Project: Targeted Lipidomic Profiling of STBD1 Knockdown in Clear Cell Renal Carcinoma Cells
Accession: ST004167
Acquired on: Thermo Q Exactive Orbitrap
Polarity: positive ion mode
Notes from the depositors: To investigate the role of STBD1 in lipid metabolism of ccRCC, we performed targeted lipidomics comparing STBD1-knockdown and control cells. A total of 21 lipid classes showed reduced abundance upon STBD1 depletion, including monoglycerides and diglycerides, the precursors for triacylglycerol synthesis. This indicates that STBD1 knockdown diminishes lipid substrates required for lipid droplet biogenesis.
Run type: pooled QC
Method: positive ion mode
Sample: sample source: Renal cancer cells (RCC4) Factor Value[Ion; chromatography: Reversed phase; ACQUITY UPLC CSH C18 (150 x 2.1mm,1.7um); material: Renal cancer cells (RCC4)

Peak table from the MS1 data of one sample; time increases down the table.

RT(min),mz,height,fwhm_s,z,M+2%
1.56,546.4004,1.9e5,10,-,-
1.56,556.3038,9.6e4,8,1,-
1.56,463.3426,6.3e4,11,2,-
1.56,878.6413,5.8e4,11,-,-
1.56,506.4419,4.8e4,8,-,-
1.56,506.2879,4.1e4,8,-,-
1.56,493.2929,4.0e4,8,-,-
1.59,834.6150,1.2e5,15,1,14
1.59,864.6257,5.1e4,11,-,-
1.61,462.4153,3.5e5,10,1,-
1.61,746.5624,3.5e5,13,1,-
1.61,454.3739,2.3e5,10,1,-
1.61,502.3739,2.1e5,10,-,-
1.61,790.5889,2.0e5,13,1,11
1.61,484.3975,1.2e5,8,-,-
1.61,820.5993,9.8e4,10,1,-
1.61,316.2845,8.3e4,18,-,-
1.61,326.3780,7.9e4,6,-,-
1.61,515.3841,7.2e4,10,-,-
1.61,338.2665,5.1e4,8,-,-
1.61,441.3308,5.1e4,16,-,-
1.61,357.2614,4.6e4,11,-,-
1.61,523.3039,3.6e4,18,-,-
1.64,440.3710,7.6e5,10,1,-
1.64,282.2790,6.1e5,10,1,-
1.64,458.3474,1.6e5,8,-,-
1.64,546.3558,8.9e4,13,-,-
1.64,425.3664,4.9e4,8,-,-
1.64,527.2617,4.9e4,10,-,-
1.64,508.3401,4.5e4,14,-,-
1.64,350.2665,4.3e4,21,-,-
1.64,393.3204,4.1e4,8,-,-
1.67,398.2325,5.0e5,8,1,-
1.67,702.5362,5.0e5,11,1,12
1.67,732.5470,2.3e5,11,1,-
1.67,776.5733,1.8e5,11,1,-
1.67,410.3474,1.4e5,10,-,-
1.67,349.2943,1.1e5,8,-,-
1.67,293.6438,1.0e5,6,-,-
1.67,363.3102,1.0e5,8,-,-
